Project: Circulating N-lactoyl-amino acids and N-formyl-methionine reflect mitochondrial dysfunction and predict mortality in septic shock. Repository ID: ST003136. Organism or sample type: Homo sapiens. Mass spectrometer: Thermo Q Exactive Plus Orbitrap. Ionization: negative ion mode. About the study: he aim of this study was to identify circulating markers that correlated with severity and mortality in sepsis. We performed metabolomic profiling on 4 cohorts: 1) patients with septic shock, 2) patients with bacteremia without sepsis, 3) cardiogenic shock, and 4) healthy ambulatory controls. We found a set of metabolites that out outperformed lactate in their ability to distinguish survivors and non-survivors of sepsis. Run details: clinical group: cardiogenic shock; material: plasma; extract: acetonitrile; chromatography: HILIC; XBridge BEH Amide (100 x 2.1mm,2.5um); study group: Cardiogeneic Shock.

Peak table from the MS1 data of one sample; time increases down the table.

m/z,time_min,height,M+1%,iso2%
114.056,6.69,3.0e5,-,-
116.035,6.69,1.6e5,-,-
88.040,6.71,8.5e5,-,-
145.540,6.71,8.1e5,-,-
143.082,6.71,7.0e5,-,-
913.212,6.71,6.2e5,43,-
157.098,6.71,4.4e5,-,-
174.041,6.71,3.2e5,-,-
132.030,6.71,3.2e5,-,-
123.545,6.71,2.1e5,-,-
203.068,6.71,2.0e5,-,-
73.023,6.71,2.0e5,-,-
173.057,6.71,2.0e5,-,-
101.048,6.71,1.7e5,-,-
201.088,6.71,1.7e5,-,-
171.077,6.71,1.6e5,-,-
636.085,6.71,1.5e5,-,-
100.041,6.71,1.3e5,-,-
72.993,6.71,1.3e5,-,-
175.073,6.71,1.2e5,-,-
674.033,6.71,1.0e5,-,-
231.062,6.71,9.1e4,-,-
505.040,6.72,8.2e5,-,-
159.114,6.72,7.4e5,-,-
203.104,6.72,6.3e5,-,-
681.050,6.72,5.3e5,27,-
659.569,6.72,5.0e5,-,-
697.016,6.72,4.9e5,-,-
989.105,6.72,4.6e5,-,-
77.298,6.72,4.5e5,-,-
82.259,6.72,4.3e5,-,-
311.019,6.72,4.2e5,-,-
73.232,6.72,4.1e5,-,-
426.998,6.72,3.9e5,-,-
366.986,6.72,3.8e5,-,-
337.021,6.72,3.6e5,-,-
86.025,6.72,3.3e5,-,-
244.001,6.72,3.3e5,-,-
496.046,6.72,3.3e5,-,-
663.061,6.72,3.2e5,-,-
284.033,6.72,3.1e5,-,-
348.999,6.72,3.0e5,-,-
625.114,6.72,2.8e5,-,-
168.006,6.72,2.7e5,-,-
340.523,6.72,2.2e5,-,-
102.020,6.72,1.9e5,-,-
160.025,6.72,1.7e5,-,-
87.032,6.72,1.6e5,-,-
73.231,6.72,1.3e5,-,-
129.056,6.72,1.3e5,-,-
189.088,6.72,1.2e5,-,-
144.030,6.72,1.1e5,-,-
145.098,6.72,1.1e5,-,-
228.990,6.72,1.0e5,-,-
130.051,6.72,9.6e4,-,-
157.062,6.72,9.5e4,-,-
103.040,6.74,5.5e5,-,-
369.060,6.74,4.3e5,-,-
169.977,6.74,3.6e5,-,-
670.059,6.74,2.2e5,-,-
272.033,6.74,1.5e5,-,-
88.039,6.74,1.1e5,-,-
391.009,6.78,2.6e5,-,-
255.233,6.78,2.2e5,-,-
283.265,6.78,1.0e5,-,-
237.008,6.80,1.7e5,-,-
105.038,6.80,1.1e5,-,-
143.021,6.80,9.1e4,-,-
516.031,6.80,6.1e4,-,-
89.025,6.82,8.3e5,-,-
205.035,6.82,7.2e5,10,-
92.035,6.82,6.1e5,-,-
127.001,6.82,1.1e5,-,-
115.051,6.82,4.3e4,-,-
307.079,6.84,2.3e5,-,-
91.030,6.84,2.0e5,-,-
665.085,6.84,1.8e5,-,-
191.009,6.84,1.7e5,-,-
703.032,6.84,1.4e5,-,-
687.067,6.84,1.1e5,-,-
272.072,6.84,9.8e4,-,-
627.138,6.84,8.3e4,-,-
725.015,6.84,6.7e4,-,-
209.030,6.84,6.2e4,-,-
250.987,6.84,5.4e4,-,-
519.040,6.84,4.9e4,-,-
335.048,6.86,4.6e5,12,-
96.970,6.86,4.0e5,-,-
433.015,6.86,3.2e5,-,-
190.036,6.86,2.4e5,-,-
294.994,6.86,2.1e5,-,-
157.123,6.86,1.2e5,-,-
305.063,6.86,1.1e5,-,-
118.041,6.86,9.4e4,-,-
515.018,6.86,8.3e4,-,-
141.023,6.86,7.7e4,-,-
411.032,6.86,5.9e4,-,-
130.023,6.86,4.4e4,-,-
649.121,6.86,4.2e4,-,-
105.047,6.86,3.9e4,-,-
181.045,6.86,3.8e4,-,-
449.153,6.88,2.9e5,15,-
74.025,6.88,8.3e4,-,-
293.998,6.88,5.0e4,-,-
145.014,6.88,4.3e4,-,-
106.059,6.88,3.8e4,-,-
101.061,6.90,8.4e5,-,-
83.025,6.90,6.8e5,-,-
73.030,6.90,5.4e5,-,-
115.004,6.90,1.4e5,13,-
401.069,6.90,1.3e5,-,-
280.043,6.90,8.1e4,-,-
448.990,6.90,6.1e4,-,-
154.999,6.90,6.0e4,-,-
240.007,6.90,5.0e4,-,-
224.073,6.90,4.9e4,-,-
407.090,6.90,4.6e4,-,-
731.031,6.90,4.0e4,-,-
103.040,6.92,5.4e5,-,-
147.030,6.92,4.5e5,5,-
91.030,6.92,1.9e5,-,-
190.931,6.92,1.2e5,-,-
117.016,6.92,1.2e5,-,-
236.024,6.92,8.3e4,-,-
261.073,6.92,7.6e4,-,-
351.021,6.92,6.9e4,-,-
709.050,6.92,5.8e4,-,-
392.132,6.92,4.5e4,-,-
434.018,6.92,4.0e4,-,-
342.000,6.94,6.3e5,-,-
357.029,6.94,2.8e5,-,-
439.033,6.94,1.2e5,-,-
118.942,6.94,8.5e4,-,-
90.019,6.94,8.1e4,-,-
373.003,6.94,7.5e4,-,-
335.158,6.94,7.1e4,-,-
158.989,6.94,5.3e4,-,-
300.004,6.94,4.3e4,-,-
247.057,6.94,4.0e4,-,-
196.976,6.94,3.7e4,-,-
85.005,6.96,4.3e5,-,-
296.038,6.96,3.2e5,10,10
293.136,6.98,1.7e5,-,-
240.001,6.98,1.2e5,-,-
299.156,6.98,7.5e4,-,-
143.035,6.98,7.0e4,-,-
165.041,7.00,2.3e5,-,-
141.011,7.00,5.7e4,-,-
521.035,7.00,5.0e4,-,-
195.051,7.02,4.7e5,-,-
146.046,7.02,1.3e5,-,-
253.032,7.02,8.5e4,-,-
455.007,7.02,5.4e4,-,-
147.041,7.02,4.5e4,-,-
307.151,7.05,2.5e5,16,-
155.046,7.05,1.8e5,-,-
313.172,7.05,1.1e5,-,-
128.035,7.05,9.3e4,-,-
200.945,7.05,8.4e4,-,-
135.030,7.07,4.6e5,-,-
120.012,7.07,3.1e5,-,-
151.985,7.07,8.0e4,-,-
103.004,7.07,5.6e4,-,-
82.954,7.07,4.3e4,-,-
187.109,7.07,3.8e4,-,-
343.002,7.09,6.4e4,-,-
300.991,7.09,6.1e4,-,-
164.978,7.09,3.9e4,-,-
260.999,7.11,2.4e5,-,-
119.976,7.11,1.4e5,-,-
320.063,7.11,4.0e4,-,-
122.976,7.13,1.1e5,-,-
136.052,7.13,4.0e4,-,-
154.062,7.18,7.8e5,7,-
96.970,7.18,6.5e5,-,-
131.046,7.18,6.9e4,-,-
221.060,7.18,6.3e4,-,-
144.976,7.18,4.9e4,-,-
202.120,7.22,1.2e5,-,-
155.002,7.26,8.5e5,-,-
410.988,7.26,7.3e4,-,-
104.036,7.26,4.7e4,-,-
181.010,7.28,6.4e5,-,-
182.032,7.28,3.8e5,-,-
142.996,7.28,8.1e4,-,-
141.013,7.28,4.7e4,-,-
107.046,7.31,1.2e5,-,-
96.970,7.33,7.2e5,-,-
167.021,7.35,4.2e5,-,-
352.946,7.37,3.8e4,-,-
305.023,7.39,1.2e5,-,-
262.955,7.39,1.2e5,-,-
286.974,7.39,1.1e5,-,-
182.989,7.39,5.7e4,-,-
139.026,7.39,4.8e4,-,-
384.951,7.39,3.9e4,-,-
100.986,7.42,2.9e5,-,-
368.976,7.42,5.9e4,-,-
114.980,7.42,5.8e4,-,-
193.035,7.42,5.8e4,-,-
270.943,7.46,4.7e4,-,-
223.020,7.48,1.6e5,-,-
136.033,7.50,8.0e5,-,-
101.061,7.50,7.7e5,-,-
204.971,7.50,1.8e5,-,-
344.959,7.50,6.2e4,-,-
328.985,7.53,1.6e5,-,-
143.991,7.53,3.7e4,-,-
155.002,7.57,8.5e5,-,-
201.136,7.57,2.8e5,8,-
345.016,7.61,1.1e5,-,-
387.027,7.61,5.1e4,-,-
136.033,7.66,6.6e5,-,-
302.948,7.66,5.3e4,-,-
246.981,7.68,3.2e5,7,-
263.013,7.68,1.7e5,-,-
446.965,7.68,4.1e4,-,-
89.025,7.70,6.9e5,-,-
116.973,7.79,1.5e5,-,-
215.033,7.79,1.3e5,-,-
220.945,7.79,9.0e4,-,-
221.053,7.79,5.8e4,-,-
196.984,7.79,5.2e4,-,-
217.030,7.79,4.9e4,-,-
118.970,7.79,4.8e4,-,-
183.016,7.81,8.3e4,-,-
380.935,7.81,4.9e4,-,-
364.961,7.83,9.5e4,-,-
200.955,7.83,4.4e4,-,-
89.025,7.86,7.0e5,-,-
282.958,7.86,1.8e5,-,-
298.932,7.92,7.0e4,-,-
136.033,8.01,6.6e5,-,-
187.120,8.01,8.8e4,-,-
213.086,8.03,1.4e5,-,-
419.114,8.05,6.2e4,-,-
311.146,8.05,4.5e4,-,-
101.061,8.07,8.3e5,-,-
255.108,8.07,6.6e5,9,-
195.086,8.07,2.3e5,-,-
305.048,8.07,1.7e5,-,-
337.111,8.07,1.4e5,12,-
277.090,8.07,1.4e5,-,-
375.067,8.07,7.2e4,-,-
327.177,8.07,6.3e4,-,-
359.093,8.07,5.8e4,-,-
178.060,8.07,4.3e4,-,-
369.198,8.09,1.2e5,11,-
271.082,8.09,1.0e5,-,-
171.075,8.09,6.1e4,-,-
156.078,8.09,5.1e4,-,-
347.216,8.09,4.5e4,-,-
451.201,8.09,4.4e4,-,-
293.064,8.11,1.4e5,-,-
118.051,8.11,5.5e4,-,-
174.102,8.11,5.4e4,-,-
231.063,8.11,5.2e4,-,-
258.082,8.11,4.2e4,-,-
136.033,8.13,6.8e5,-,-
189.125,8.13,1.4e5,-,-
341.192,8.15,1.4e5,-,-
299.170,8.15,8.3e4,-,-
118.918,8.15,5.7e4,-,-
159.114,8.18,8.1e5,8,-
146.102,8.18,7.8e5,3,-
319.064,8.18,6.4e5,-,-
293.176,8.18,1.5e5,-,-
325.162,8.18,1.4e5,15,-
267.094,8.18,9.0e4,-,-
313.090,8.18,8.1e4,-,-
230.076,8.18,7.7e4,-,-
331.182,8.18,6.3e4,-,-
321.060,8.18,4.4e4,-,-
331.100,8.18,3.9e4,-,-
136.033,8.20,6.8e5,-,-
185.091,8.20,1.8e5,-,-
313.186,8.20,1.5e5,13,-
247.166,8.20,1.4e5,-,-
146.966,8.20,1.2e5,-,-
265.057,8.20,1.1e5,-,-
229.081,8.20,5.2e4,-,-
361.111,8.20,4.0e4,-,-
320.063,8.22,5.7e4,-,-
115.921,8.22,4.7e4,-,-
309.105,8.22,4.0e4,-,-
145.156,8.24,5.3e4,-,-
227.102,8.28,2.6e5,9,-
347.060,8.28,4.5e4,-,-
131.035,8.43,7.3e4,-,-
173.130,8.56,7.2e4,-,-
278.001,8.56,4.9e4,-,-
409.921,8.82,4.7e4,-,-
449.900,8.82,3.9e4,-,-
369.943,8.82,3.8e4,-,-
205.035,8.88,7.4e4,-,-
191.107,8.88,4.5e4,-,-
117.056,8.90,5.8e4,-,-
344.017,8.95,8.4e4,-,-
191.029,8.95,6.9e4,-,-
465.991,8.95,5.6e4,-,-
191.027,9.03,5.0e4,-,-
425.998,9.06,1.8e5,-,-
143.916,9.06,1.4e5,-,-
463.954,9.06,1.1e5,-,-
273.891,9.06,9.2e4,-,-
99.926,9.06,6.9e4,-,-
342.000,9.08,7.3e5,10,-
83.025,9.08,5.4e5,-,-
193.024,9.08,1.4e5,-,-
485.936,9.08,5.4e4,-,-
688.997,9.08,4.3e4,37,-
255.881,9.08,3.9e4,-,-
191.011,9.10,7.1e4,-,-
300.005,9.10,4.8e4,-,-
311.169,9.10,4.3e4,-,-
508.001,9.12,7.8e4,-,-
461.965,9.12,6.9e4,-,-
710.979,9.14,4.0e4,-,-
294.994,9.16,7.7e4,-,-
111.009,9.18,6.5e5,5,-
112.040,9.18,7.5e4,-,-
190.036,9.21,1.5e5,-,-
344.013,9.25,5.1e4,-,-
99.009,9.27,5.3e4,-,-
200.986,9.29,1.3e5,-,-
101.061,9.31,8.0e5,-,-
89.025,9.38,7.8e5,-,-
78.959,9.38,4.7e5,-,-
118.952,9.53,4.3e4,-,-
101.061,9.77,7.5e5,-,-
350.861,9.79,4.1e4,-,-
91.030,10.36,1.5e5,-,-
91.030,10.45,1.5e5,-,-
260.976,10.61,1.8e5,-,-
282.958,10.65,1.6e5,-,-
247.990,10.65,6.5e4,-,-
91.030,10.67,1.5e5,-,-
166.984,10.83,5.1e5,-,-
122.025,10.91,9.8e4,-,-
364.961,11.00,7.4e4,-,-
298.932,11.09,9.1e4,-,-
256.950,11.09,5.1e4,-,-
178.973,11.25,4.8e5,-,-
380.935,11.44,4.3e4,-,-
191.013,11.47,4.0e4,-,-
216.929,11.53,9.7e4,-,-
122.025,11.62,9.2e4,-,-
194.947,11.64,7.5e4,-,-
278.932,11.64,4.7e4,-,-
174.947,11.69,2.9e5,-,-
191.011,11.71,4.4e4,-,-
91.030,11.91,1.3e5,-,-
116.973,11.91,5.2e4,-,-
74.025,11.97,5.6e4,-,-
89.025,11.99,8.5e5,-,-
166.984,12.02,4.5e5,-,-
246.950,12.02,4.3e4,-,-
387.027,12.02,4.0e4,-,-
191.012,12.28,4.6e4,-,-
191.011,12.28,4.4e4,-,-
74.025,12.43,5.8e4,-,-
191.029,12.46,4.3e4,-,-
116.973,12.54,4.6e4,-,-
191.013,12.68,4.4e4,-,-
116.973,12.76,4.0e4,-,-
74.025,12.94,5.5e4,-,-
83.025,13.01,3.7e5,-,-
166.984,13.03,4.6e5,-,-
91.030,13.14,1.1e5,-,-
96.970,13.20,7.3e5,-,-
74.025,13.23,5.9e4,-,-
91.030,13.34,1.0e5,-,-
143.916,13.36,1.7e5,-,-
89.025,13.55,8.6e5,-,-
166.984,13.62,4.9e5,-,-
252.925,13.62,9.9e4,-,-
234.914,13.62,6.1e4,-,-
255.881,13.62,5.5e4,-,-
118.927,13.64,1.1e5,-,-
99.926,13.66,8.9e4,-,-
273.891,13.69,1.3e5,-,-
74.025,13.71,5.8e4,-,-
428.838,13.71,3.9e4,-,-
196.903,13.73,2.7e5,-,-
273.883,13.73,2.0e5,-,-
91.030,13.73,1.2e5,-,-
134.895,13.73,4.4e4,-,-
217.003,13.77,4.9e4,-,-
270.889,13.82,5.5e4,-,-
74.025,13.82,5.0e4,-,-
351.860,13.84,4.1e4,-,-
117.929,13.88,4.2e5,-,-
192.911,13.88,3.2e5,-,-
114.934,13.88,1.9e5,-,-
350.861,13.88,1.8e5,-,-
274.881,13.88,9.3e4,-,-
176.895,13.88,3.7e4,-,-
234.976,13.90,9.1e4,-,-
194.915,13.95,4.4e4,-,-
284.920,13.97,6.9e4,-,-
